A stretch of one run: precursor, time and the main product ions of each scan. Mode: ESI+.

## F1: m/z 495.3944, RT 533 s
BEGIN PEAKS
[98.985,999]
[117.093,45]
[125.054,50]
[134.089,73]
[141.055,73]
[167.018,52]
[177.128,61]
[203.124,93]
[205.100,79]
[251.044,73]
[262.261,75]
[267.169,207]
[269.300,127]
[283.257,43]
[289.162,45]
[311.127,50]
[349.891,64]
[407.322,52]
[435.315,50]
[435.366,175]
[436.356,89]
[454.145,48]
[457.267,61]
[457.347,263]
[458.360,57]
[477.295,50]
[479.401,61]
[481.306,43]
END PEAKS

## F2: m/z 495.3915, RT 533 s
BEGIN PEAKS
[87.025,45]
[87.043,132]
[98.984,999]
[152.998,51]
[187.039,69]
[195.117,58]
[203.128,81]
[211.206,65]
[267.172,136]
[268.180,71]
[284.815,100]
[290.853,47]
[421.210,43]
[421.335,45]
[433.358,47]
[435.357,185]
[436.373,58]
[438.380,69]
[448.401,49]
[453.504,58]
[457.339,241]
[458.347,47]
[475.462,45]
[479.386,78]
[492.315,45]
[493.221,118]
[493.309,67]
[493.477,54]
END PEAKS

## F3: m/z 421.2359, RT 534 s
BEGIN PEAKS
[86.105,43]
[90.056,41]
[98.986,36]
[99.112,24]
[114.153,48]
[120.964,38]
[146.981,52]
[149.023,38]
[151.021,35]
[177.072,32]
[183.215,32]
[195.111,22]
[221.056,126]
[222.067,25]
[227.200,42]
[321.143,165]
[322.143,91]
[347.176,45]
[364.262,29]
[376.262,32]
[377.327,98]
[382.411,31]
[405.326,38]
[407.338,39]
[411.705,25]
[419.088,46]
[419.279,90]
[421.232,999]
END PEAKS

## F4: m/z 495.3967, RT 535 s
BEGIN PEAKS
[87.045,133]
[89.058,43]
[98.984,999]
[116.999,54]
[203.123,65]
[267.169,84]
[283.180,41]
[435.361,266]
[436.364,58]
[439.252,53]
[457.339,196]
[479.378,56]
[493.584,46]
END PEAKS

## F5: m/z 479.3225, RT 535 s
BEGIN PEAKS
[98.984,999]
[116.995,64]
[253.040,44]
[267.174,140]
[309.103,46]
[311.143,58]
[435.368,81]
END PEAKS

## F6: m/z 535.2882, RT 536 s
BEGIN PEAKS
[101.072,119]
[127.151,82]
[131.096,73]
[132.098,64]
[133.085,68]
[153.071,53]
[156.986,75]
[162.886,68]
[179.012,53]
[180.899,163]
[198.909,999]
[199.905,55]
[273.178,77]
[281.290,88]
[282.280,481]
[283.277,119]
[307.142,71]
[317.060,60]
[331.337,68]
[368.098,95]
[380.294,57]
[421.190,66]
[473.872,68]
[481.267,55]
[495.330,60]
[518.845,68]
[532.298,64]
[533.360,150]
END PEAKS

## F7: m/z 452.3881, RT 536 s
BEGIN PEAKS
[98.985,999]
[116.996,117]
[267.173,187]
[435.356,223]
END PEAKS

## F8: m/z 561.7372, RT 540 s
BEGIN PEAKS
[81.030,104]
[117.090,232]
[118.091,95]
[124.090,242]
[165.127,124]
[166.142,137]
[177.090,104]
[200.124,101]
[218.884,108]
[235.133,124]
[267.159,104]
[281.296,202]
[282.281,999]
[289.166,111]
[310.310,519]
[327.333,150]
[342.219,85]
[386.812,88]
[390.083,114]
[421.233,85]
[448.256,127]
[487.316,91]
[542.400,91]
[547.949,137]
[559.268,95]
[559.376,287]
[559.461,317]
[559.855,101]
END PEAKS

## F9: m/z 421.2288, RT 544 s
BEGIN PEAKS
[87.044,15]
[98.984,62]
[107.071,18]
[133.089,18]
[153.053,69]
[185.887,31]
[195.123,36]
[203.042,22]
[219.987,19]
[221.054,181]
[221.147,16]
[247.245,19]
[251.050,19]
[271.248,22]
[283.169,17]
[286.093,23]
[321.143,83]
[322.143,32]
[348.324,21]
[375.995,25]
[379.301,17]
[401.340,24]
[405.320,49]
[419.092,43]
[419.280,15]
[419.355,30]
[421.232,999]
END PEAKS

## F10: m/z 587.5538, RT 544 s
BEGIN PEAKS
[81.030,95]
[108.093,55]
[117.092,176]
[119.084,39]
[121.102,42]
[154.049,50]
[158.132,42]
[175.133,86]
[186.129,169]
[186.962,39]
[247.831,87]
[291.231,39]
[311.295,66]
[313.197,43]
[331.231,54]
[352.243,56]
[383.207,40]
[457.331,42]
[457.356,43]
[478.688,49]
[558.010,50]
[584.390,44]
[584.432,47]
[585.442,69]
[585.476,95]
[585.912,54]
[586.044,149]
[587.547,999]
END PEAKS

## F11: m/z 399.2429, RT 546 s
BEGIN PEAKS
[101.096,289]
[102.099,41]
[143.013,87]
[190.903,93]
[193.117,43]
[198.887,43]
[199.073,858]
[251.040,43]
[259.932,50]
[284.822,56]
[299.109,77]
[299.160,999]
[300.168,176]
[355.222,41]
[375.898,44]
[397.354,56]
END PEAKS

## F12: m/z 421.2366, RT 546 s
BEGIN PEAKS
[98.979,34]
[111.080,23]
[135.118,25]
[146.986,97]
[150.041,27]
[153.055,149]
[164.993,19]
[195.121,27]
[203.043,109]
[221.057,68]
[222.892,25]
[223.115,49]
[224.808,27]
[235.971,33]
[277.211,34]
[299.173,31]
[308.225,27]
[321.146,111]
[322.112,44]
[322.148,62]
[345.159,28]
[355.217,23]
[371.362,21]
[403.392,32]
[405.320,28]
[419.218,27]
[419.278,34]
[421.234,999]
END PEAKS

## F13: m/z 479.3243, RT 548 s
BEGIN PEAKS
[96.074,42]
[97.099,52]
[98.985,999]
[99.990,49]
[100.987,42]
[116.991,46]
[124.936,42]
[177.087,55]
[226.219,156]
[259.174,49]
[267.171,183]
[282.278,98]
[283.183,42]
[299.146,52]
[311.135,156]
[320.854,52]
[435.356,96]
[436.364,83]
[437.367,85]
[464.502,54]
[477.384,44]
[479.323,583]
END PEAKS

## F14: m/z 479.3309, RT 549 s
BEGIN PEAKS
[98.984,999]
[99.990,113]
[116.992,74]
[165.090,45]
[172.015,41]
[198.189,50]
[226.216,136]
[243.237,46]
[252.058,45]
[252.188,48]
[267.176,100]
[268.175,55]
[273.177,46]
[282.277,101]
[283.165,69]
[297.089,72]
[310.104,45]
[311.139,46]
[312.126,50]
[312.192,70]
[365.157,45]
[435.355,96]
[476.415,41]
[477.221,64]
[479.327,987]
END PEAKS

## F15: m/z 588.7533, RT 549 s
BEGIN PEAKS
[81.032,641]
[117.091,999]
[139.111,276]
[175.134,848]
[186.124,400]
[203.104,262]
[215.147,965]
[223.831,248]
[229.149,606]
[233.174,338]
[247.824,269]
[267.176,483]
[310.312,524]
[337.917,269]
[483.275,283]
[484.465,248]
[496.285,248]
[497.321,255]
[525.372,317]
[531.268,283]
[586.048,496]
END PEAKS

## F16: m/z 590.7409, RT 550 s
BEGIN PEAKS
[81.031,86]
[117.089,144]
[186.124,128]
[215.151,91]
[242.201,70]
[247.831,54]
[267.180,54]
[273.171,66]
[281.299,70]
[286.841,54]
[303.221,65]
[306.208,42]
[309.329,87]
[310.314,216]
[325.203,50]
[357.283,45]
[362.767,46]
[376.267,46]
[441.326,61]
[468.319,42]
[515.793,45]
[587.422,58]
[587.548,767]
[588.419,132]
[588.550,999]
[588.718,44]
[588.796,54]
END PEAKS

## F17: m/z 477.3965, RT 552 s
BEGIN PEAKS
[80.974,41]
[98.985,999]
[116.996,82]
[165.085,45]
[267.171,138]
[268.177,44]
[435.355,278]
[477.398,227]
END PEAKS

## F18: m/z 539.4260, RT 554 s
BEGIN PEAKS
[98.980,90]
[157.120,86]
[197.119,80]
[199.164,90]
[199.908,162]
[200.913,97]
[241.217,100]
[256.265,180]
[270.296,124]
[281.291,214]
[282.280,684]
[283.282,166]
[284.291,415]
[299.256,83]
[299.301,218]
[360.028,114]
[456.836,83]
[457.334,90]
[479.322,225]
[480.324,104]
[481.890,83]
[506.477,86]
[518.300,93]
[536.616,97]
[537.260,166]
[537.531,494]
[537.632,169]
[539.431,999]
END PEAKS

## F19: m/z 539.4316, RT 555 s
BEGIN PEAKS
[87.045,35]
[181.899,55]
[182.193,42]
[199.895,42]
[200.912,42]
[212.109,35]
[239.149,36]
[249.158,54]
[270.283,32]
[271.292,38]
[282.278,334]
[284.290,76]
[311.290,77]
[355.069,36]
[371.173,35]
[467.884,36]
[479.258,32]
[479.322,59]
[521.268,36]
[524.499,45]
[524.549,58]
[536.613,107]
[536.715,55]
[537.266,119]
[537.480,47]
[537.525,139]
[537.609,84]
[539.430,999]
END PEAKS

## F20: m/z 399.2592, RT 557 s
BEGIN PEAKS
[80.973,60]
[83.083,97]
[98.983,60]
[101.099,121]
[124.993,58]
[125.131,51]
[147.120,55]
[148.108,53]
[190.902,41]
[191.148,51]
[199.072,540]
[205.109,68]
[219.069,60]
[233.189,65]
[242.159,77]
[243.098,55]
[281.219,53]
[282.136,51]
[296.296,55]
[299.163,999]
[300.164,60]
[311.287,53]
[312.294,51]
[337.998,80]
[380.985,43]
[397.326,87]
[397.359,43]
[397.473,48]
END PEAKS

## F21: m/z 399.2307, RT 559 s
BEGIN PEAKS
[83.085,109]
[97.101,47]
[101.098,305]
[102.101,64]
[124.086,51]
[199.072,943]
[200.076,145]
[243.101,49]
[255.217,43]
[283.265,60]
[298.179,41]
[298.697,55]
[299.161,999]
[299.201,51]
[300.119,60]
[300.164,120]
[311.308,53]
[328.271,43]
[344.191,45]
[355.193,45]
[357.202,45]
[372.926,64]
[383.299,55]
[397.184,55]
[397.231,53]
[397.386,41]
END PEAKS

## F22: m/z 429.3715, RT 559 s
BEGIN PEAKS
[83.089,63]
[85.068,65]
[87.042,60]
[107.085,60]
[111.120,58]
[119.086,52]
[135.080,67]
[136.101,73]
[163.111,200]
[165.091,500]
[167.069,79]
[177.093,96]
[179.063,58]
[180.180,52]
[189.088,67]
[191.110,75]
[194.214,67]
[207.212,61]
[219.139,140]
[248.172,69]
[257.276,56]
[289.213,92]
[291.296,58]
[305.246,63]
[427.237,61]
[427.305,766]
[427.352,111]
[429.377,999]
END PEAKS

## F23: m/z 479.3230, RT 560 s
BEGIN PEAKS
[80.969,44]
[83.062,50]
[98.984,602]
[116.995,36]
[119.010,39]
[124.937,34]
[140.105,55]
[145.088,50]
[209.013,36]
[214.142,46]
[223.064,39]
[241.120,65]
[245.216,49]
[255.279,36]
[267.173,138]
[268.172,68]
[282.277,50]
[311.271,42]
[311.298,37]
[358.270,39]
[432.061,50]
[435.359,80]
[436.308,37]
[436.363,63]
[440.250,42]
[460.287,42]
[472.120,49]
[479.324,999]
END PEAKS

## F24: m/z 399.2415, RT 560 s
BEGIN PEAKS
[83.085,74]
[101.094,181]
[143.007,41]
[199.073,827]
[200.077,127]
[223.127,49]
[286.951,51]
[299.162,999]
[300.166,83]
[381.316,48]
[397.332,52]
END PEAKS

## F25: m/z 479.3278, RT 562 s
BEGIN PEAKS
[80.973,39]
[98.984,431]
[100.989,61]
[124.936,76]
[133.088,67]
[138.066,64]
[147.116,34]
[185.105,50]
[191.185,37]
[267.169,162]
[282.281,34]
[284.990,33]
[298.341,40]
[311.140,90]
[313.140,36]
[315.331,33]
[339.293,45]
[359.217,33]
[379.349,54]
[388.201,33]
[432.349,37]
[435.363,81]
[437.357,34]
[465.340,54]
[465.383,42]
[471.985,37]
[477.039,64]
[479.327,999]
END PEAKS

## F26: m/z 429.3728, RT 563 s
BEGIN PEAKS
[86.103,77]
[135.077,72]
[137.056,86]
[151.076,80]
[161.061,86]
[163.111,298]
[165.050,97]
[165.091,639]
[166.092,92]
[167.070,86]
[177.097,215]
[182.112,123]
[201.132,94]
[202.138,69]
[205.122,192]
[207.130,77]
[219.140,72]
[275.216,83]
[281.134,69]
[291.254,72]
[304.232,94]
[371.256,72]
[382.773,74]
[426.458,77]
[427.182,106]
[427.302,587]
[427.343,175]
[429.376,999]
END PEAKS

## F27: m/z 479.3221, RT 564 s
BEGIN PEAKS
[80.947,33]
[84.080,52]
[89.063,44]
[98.984,528]
[111.855,37]
[116.995,40]
[124.935,33]
[172.110,37]
[226.218,43]
[231.066,33]
[245.229,30]
[256.905,30]
[267.176,38]
[277.213,35]
[285.286,40]
[311.132,116]
[313.216,45]
[345.249,54]
[378.998,31]
[421.224,38]
[421.345,31]
[435.368,159]
[437.328,30]
[458.386,45]
[465.337,37]
[477.282,33]
[477.482,34]
[479.325,999]
END PEAKS

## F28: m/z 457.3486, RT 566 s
BEGIN PEAKS
[106.052,387]
[200.191,373]
[210.926,343]
[247.283,671]
[254.253,328]
[258.998,373]
[271.325,507]
[291.234,254]
[308.803,298]
[315.175,254]
[319.018,462]
[342.379,328]
[371.229,343]
[372.123,462]
[411.285,999]
[413.379,328]
[415.214,507]
[415.914,328]
[437.342,418]
[454.329,462]
[455.253,298]
[455.355,447]
END PEAKS

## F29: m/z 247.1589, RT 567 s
BEGIN PEAKS
[124.087,999]
[125.089,86]
[148.089,73]
[165.113,67]
[166.116,63]
[206.142,127]
END PEAKS

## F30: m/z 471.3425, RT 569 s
BEGIN PEAKS
[104.992,62]
[115.073,16]
[119.007,21]
[125.095,23]
[125.135,25]
[133.080,15]
[175.130,25]
[204.131,30]
[206.201,15]
[217.123,16]
[284.177,31]
[299.194,26]
[302.829,23]
[311.121,16]
[363.309,28]
[397.303,15]
[411.323,36]
[423.318,23]
[433.237,23]
[443.434,32]
[453.309,15]
[464.664,17]
[468.285,18]
[468.344,27]
[468.981,16]
[469.301,72]
[469.388,33]
[471.337,999]
END PEAKS

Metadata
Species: Homo sapiens
Acquired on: maXis
Study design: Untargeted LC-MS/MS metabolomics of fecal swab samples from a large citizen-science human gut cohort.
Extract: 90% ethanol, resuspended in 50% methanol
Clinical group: healthy
Material: feces
Dataset: AmericanGut3K dataset
